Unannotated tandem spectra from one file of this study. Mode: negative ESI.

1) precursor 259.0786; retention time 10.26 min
Product m/z,int
196.1063,0.055
213.0732,1.000
231.0403,0.203

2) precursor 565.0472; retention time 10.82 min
Product m/z,int
323.0706,1.000

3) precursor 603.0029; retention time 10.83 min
Product m/z,int
211.1046,0.041
241.0703,0.051
323.1187,1.000
329.0801,0.054
377.0476,0.070
441.1242,0.369
466.7843,0.628
470.0720,0.080
482.9902,0.293
518.7104,0.097
560.0890,0.552
585.1177,0.167

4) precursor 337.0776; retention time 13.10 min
Product m/z,int
114.9826,0.087
209.1744,0.062
247.0483,0.064
277.0741,1.000

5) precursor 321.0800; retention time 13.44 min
Product m/z,int
175.0092,0.347
303.1003,1.000

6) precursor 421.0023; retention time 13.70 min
Product m/z,int
190.9903,1.000

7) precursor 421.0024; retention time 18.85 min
Product m/z,int
190.9905,1.000
403.1990,0.110

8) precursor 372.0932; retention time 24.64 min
Product m/z,int
249.1706,1.000

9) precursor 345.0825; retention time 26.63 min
Product m/z,int
299.0912,1.000

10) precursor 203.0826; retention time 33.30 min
Product m/z,int
115.9691,0.346
142.0621,0.141
159.0752,1.000
185.9946,0.105

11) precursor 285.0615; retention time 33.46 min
Product m/z,int
109.0020,0.069
152.0739,0.254
152.9623,1.000
154.0116,0.121
164.9522,0.045

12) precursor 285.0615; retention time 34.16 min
Product m/z,int
107.8778,0.043
109.0184,0.057
152.0328,0.273
152.9509,1.000
165.0782,0.048

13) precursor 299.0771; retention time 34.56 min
Product m/z,int
137.0009,1.000

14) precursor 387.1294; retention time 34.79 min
Product m/z,int
137.0218,0.067
179.0901,0.253
211.1914,0.078
249.0482,0.645
267.0927,1.000
340.8596,0.091
369.0880,0.047

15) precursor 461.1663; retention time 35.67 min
Product m/z,int
179.0162,0.562
415.0809,1.000

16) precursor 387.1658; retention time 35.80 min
Product m/z,int
163.0132,1.000
207.1209,0.098
369.2456,0.170

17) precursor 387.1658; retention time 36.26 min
Product m/z,int
163.0630,1.000
249.2433,0.040
369.2475,0.253

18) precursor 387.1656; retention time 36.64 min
Product m/z,int
163.0716,1.000
369.2554,0.282

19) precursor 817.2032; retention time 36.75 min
Product m/z,int
331.0984,0.041
493.1625,0.049
655.2352,1.000
656.2141,0.094

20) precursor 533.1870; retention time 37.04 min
Product m/z,int
269.1495,0.060
401.2186,1.000

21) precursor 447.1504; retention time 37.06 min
Product m/z,int
401.2327,1.000

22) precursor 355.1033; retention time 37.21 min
Product m/z,int
193.0002,1.000

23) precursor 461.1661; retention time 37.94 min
Product m/z,int
415.2478,1.000

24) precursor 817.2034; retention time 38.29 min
Product m/z,int
302.1114,0.112
303.1398,0.090
331.1772,0.158
345.0914,0.645
346.1256,0.320
360.1169,1.000
361.1498,0.948
362.2027,0.103
403.1809,0.231
535.2542,0.413
536.3024,0.084
667.2080,0.475
668.2687,0.174
685.2515,0.681
686.2914,0.176
799.4438,0.084
802.2261,0.362
803.1985,0.112

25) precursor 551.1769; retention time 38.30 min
Product m/z,int
193.0447,0.091
341.2537,0.179
389.1638,1.000

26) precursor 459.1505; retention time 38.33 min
Product m/z,int
133.8663,0.083
160.0307,0.117
174.9956,0.393
176.0823,0.065
193.0076,1.000
194.0119,0.178
235.1459,0.161
265.1159,0.075
295.1474,0.052
337.1251,0.069

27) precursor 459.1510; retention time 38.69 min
Product m/z,int
134.0244,0.057
160.0038,0.115
175.0594,0.421
193.0734,1.000
235.0359,0.136
265.1451,0.046
295.2004,0.083
337.1381,0.099

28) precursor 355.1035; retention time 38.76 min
Product m/z,int
134.0380,0.045
175.0835,0.388
193.0619,1.000
217.0449,0.610
235.1694,0.104
265.1414,0.059
295.2340,0.046

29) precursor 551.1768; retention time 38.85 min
Product m/z,int
193.0159,0.590
195.1154,0.080
341.1761,0.067
389.0829,1.000

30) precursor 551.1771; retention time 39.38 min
Product m/z,int
341.2436,0.063
389.1389,1.000
431.2122,0.073

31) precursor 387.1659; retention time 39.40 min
Product m/z,int
143.0500,0.041
163.0510,1.000
207.1485,0.302
225.1673,0.177
369.2930,0.312

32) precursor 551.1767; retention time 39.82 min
Product m/z,int
181.0683,0.049
193.0899,0.099
235.1282,0.053
389.2250,1.000
431.2377,0.074

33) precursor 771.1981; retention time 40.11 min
Product m/z,int
271.0761,0.170
272.1301,0.074
287.1749,0.118
298.9959,0.226
300.1169,0.142
314.0600,0.542
315.1166,0.812
316.1968,0.119
357.0874,0.368
358.1401,0.085
423.2626,0.073
489.2263,0.109
609.3712,0.114
621.2512,1.000
622.2654,0.293
639.2492,0.757
640.2657,0.181
756.2713,0.126

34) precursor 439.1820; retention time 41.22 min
Product m/z,int
393.2281,1.000

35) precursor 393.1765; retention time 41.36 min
Product m/z,int
112.9992,0.064
118.9213,0.044
130.8957,0.281
142.9972,0.109
149.0615,1.000
150.0420,0.064
160.8834,0.069
178.9414,0.094
191.0675,0.346
221.0173,0.219
250.9053,0.215
261.0022,0.068
293.0830,0.163
311.0883,0.116

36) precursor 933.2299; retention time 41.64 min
Product m/z,int
770.3290,0.049
787.5482,0.429
788.3261,1.000
789.2700,0.367

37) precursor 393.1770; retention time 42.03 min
Product m/z,int
113.0888,0.104
130.8783,0.135
142.8537,0.089
148.9671,1.000
160.9349,0.230
179.0038,0.079
191.0594,0.549
232.9307,0.329
260.8894,0.042
293.0105,0.061
374.1970,0.042

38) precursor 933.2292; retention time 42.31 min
Product m/z,int
769.3416,0.048
787.2693,1.000

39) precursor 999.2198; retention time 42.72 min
Product m/z,int
967.4969,1.000

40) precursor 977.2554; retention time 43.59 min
Product m/z,int
783.2790,0.348
784.2693,0.144
801.2771,1.000
802.2746,0.361
815.2896,0.193
816.2780,0.078

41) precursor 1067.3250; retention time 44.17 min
Product m/z,int
331.1772,0.101
555.2117,0.048
655.3275,1.000
735.4136,0.110
843.2977,0.196
887.2800,0.869

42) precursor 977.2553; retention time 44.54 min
Product m/z,int
783.2540,0.359
801.2380,1.000
815.3041,0.172

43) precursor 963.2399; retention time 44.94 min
Product m/z,int
769.2529,0.082
787.3187,1.000
788.3290,0.348
801.2690,0.112
802.3670,0.046

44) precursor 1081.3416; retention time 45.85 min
Product m/z,int
330.2229,0.084
345.1629,0.381
411.2320,0.056
555.2926,0.331
655.3480,0.043
669.3423,0.629
735.3064,1.000
857.2678,0.902
901.2461,0.815

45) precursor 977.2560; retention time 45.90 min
Product m/z,int
345.1184,0.056
617.2688,0.065
783.2941,0.120
801.2528,1.000
802.2554,0.385
815.3017,0.230
816.3945,0.060

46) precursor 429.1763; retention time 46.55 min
Product m/z,int
161.0878,0.155
179.0388,0.126
205.0765,0.397
249.1069,1.000
250.2319,0.082
385.1648,0.121

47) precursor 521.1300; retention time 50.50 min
Product m/z,int
343.0918,0.050
344.0757,0.148
345.1749,0.786
359.1066,1.000
506.1755,0.595

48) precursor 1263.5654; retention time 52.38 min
Product m/z,int
1087.5256,1.000
1088.5491,0.480

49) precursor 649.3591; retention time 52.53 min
Product m/z,int
571.4680,0.045
589.3781,1.000
607.4902,0.040

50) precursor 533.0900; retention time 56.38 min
Product m/z,int
174.8955,0.070
357.1917,1.000

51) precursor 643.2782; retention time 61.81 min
Product m/z,int
520.3315,0.209
521.3718,0.065
567.3939,0.121
568.4338,0.055
611.3152,1.000
612.2680,0.375

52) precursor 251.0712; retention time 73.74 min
Product m/z,int
180.0811,0.042
182.0434,0.053
194.1117,0.045
206.1447,0.147
207.0699,0.506
208.0976,1.000
209.0001,0.317
210.0369,0.145
224.1154,0.361
233.2493,0.062

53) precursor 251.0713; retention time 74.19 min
Product m/z,int
165.0246,0.012
167.1967,0.013
179.0650,0.008
181.0390,0.008
183.1821,0.022
195.0698,0.007
206.1188,0.013
207.2145,0.147
208.2174,0.061
209.2602,0.042
214.8721,0.014
220.8176,0.011
222.2024,0.020
223.1522,0.058
223.9267,0.006
235.0623,0.013
251.0708,1.000

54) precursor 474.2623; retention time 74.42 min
Product m/z,int
277.2986,1.000
278.2718,0.320

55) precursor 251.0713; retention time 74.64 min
Product m/z,int
146.1557,0.115
167.0829,0.111
169.1094,0.202
173.8337,0.071
180.0645,0.073
193.2415,0.121
195.1851,0.157
207.0984,1.000
208.1360,0.775
209.1591,0.417
212.9567,0.120
214.9885,0.425
221.0943,0.071
222.2197,0.375
223.1581,0.982
233.0820,0.214

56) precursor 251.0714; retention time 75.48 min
Product m/z,int
146.9235,0.054
171.1805,0.057
178.9372,0.221
194.0894,0.139
207.1681,1.000
208.0847,0.358
209.2348,0.279
214.8017,0.234
222.0374,0.287
223.1868,0.507
236.1849,0.106

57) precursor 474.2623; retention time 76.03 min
Product m/z,int
277.2472,1.000

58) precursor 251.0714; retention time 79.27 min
Product m/z,int
97.0699,0.128
116.9254,0.116
122.8960,0.050
134.9404,0.069
148.9754,0.249
165.0759,0.069
166.8586,0.042
189.1365,0.093
192.9717,0.386
195.2092,0.188
207.0391,1.000
214.8694,0.420
215.8803,0.133
222.0106,0.602
223.1660,0.688
224.2679,0.042
233.0253,0.359
235.2509,0.165

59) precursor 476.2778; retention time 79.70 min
Product m/z,int
279.2746,1.000

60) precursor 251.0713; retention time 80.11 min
Product m/z,int
125.1034,0.021
143.0138,0.009
160.9095,0.106
165.1740,0.022
168.9321,0.037
180.8948,0.010
182.9257,0.027
189.0169,0.030
191.0051,0.010
207.1581,0.099
207.9418,0.034
210.9529,0.015
214.9241,0.136
218.9889,0.008
221.9972,0.022
223.0307,0.095
233.2032,0.072
251.0734,1.000

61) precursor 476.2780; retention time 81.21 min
Product m/z,int
279.2583,1.000

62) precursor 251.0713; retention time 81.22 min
Product m/z,int
98.9844,0.167
100.9533,0.149
110.0481,0.115
160.8762,0.248
174.0738,0.160
189.0737,0.136
197.1757,0.116
205.1585,0.100
207.1877,1.000
208.0607,0.097
209.2617,0.786
210.1496,0.108
215.0708,0.597
222.0820,0.340
223.1748,0.700
230.9049,0.087
233.2925,0.739
236.2439,0.077

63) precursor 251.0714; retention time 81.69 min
Product m/z,int
160.9285,0.126
164.0701,0.113
178.1429,0.079
179.0372,0.193
183.0292,0.076
191.0371,0.069
193.2174,0.065
202.8830,0.183
206.0305,0.360
207.0191,0.830
209.1429,0.646
210.0407,0.133
215.0203,0.813
221.1242,0.082
222.0349,1.000
223.2193,0.498
232.9631,0.566
235.9268,0.147

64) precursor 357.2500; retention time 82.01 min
Product m/z,int
285.2546,0.050
323.3552,0.098
339.2448,1.000
342.1399,0.621

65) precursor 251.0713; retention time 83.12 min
Product m/z,int
85.0415,0.106
108.9165,0.155
116.9193,0.084
160.2030,0.162
179.9996,0.129
183.1701,0.219
191.1616,0.055
194.9918,0.214
205.1401,0.078
206.1875,0.076
207.1349,1.000
208.1433,0.129
209.1582,0.525
214.9222,0.944
222.1300,0.251
223.1823,0.924
224.2084,0.101
233.0931,0.169

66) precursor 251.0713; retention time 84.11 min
Product m/z,int
139.1427,0.058
140.1767,0.063
144.9994,0.042
160.9205,0.080
174.9535,0.062
190.9899,0.135
195.0128,0.229
202.8751,0.044
207.1440,0.498
208.1771,0.424
208.9972,1.000
215.1013,0.168
223.2164,0.852
224.2242,0.072
232.2237,0.189
233.2847,0.313

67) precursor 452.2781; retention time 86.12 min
Product m/z,int
255.2717,1.000

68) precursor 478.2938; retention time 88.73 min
Product m/z,int
281.2951,1.000

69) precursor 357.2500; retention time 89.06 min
Product m/z,int
257.2016,0.056
263.2851,0.044
285.2397,0.059
323.4016,0.053
339.2505,1.000
341.4007,0.376
342.2180,0.688
343.2442,0.057

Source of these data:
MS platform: LTQ-FT
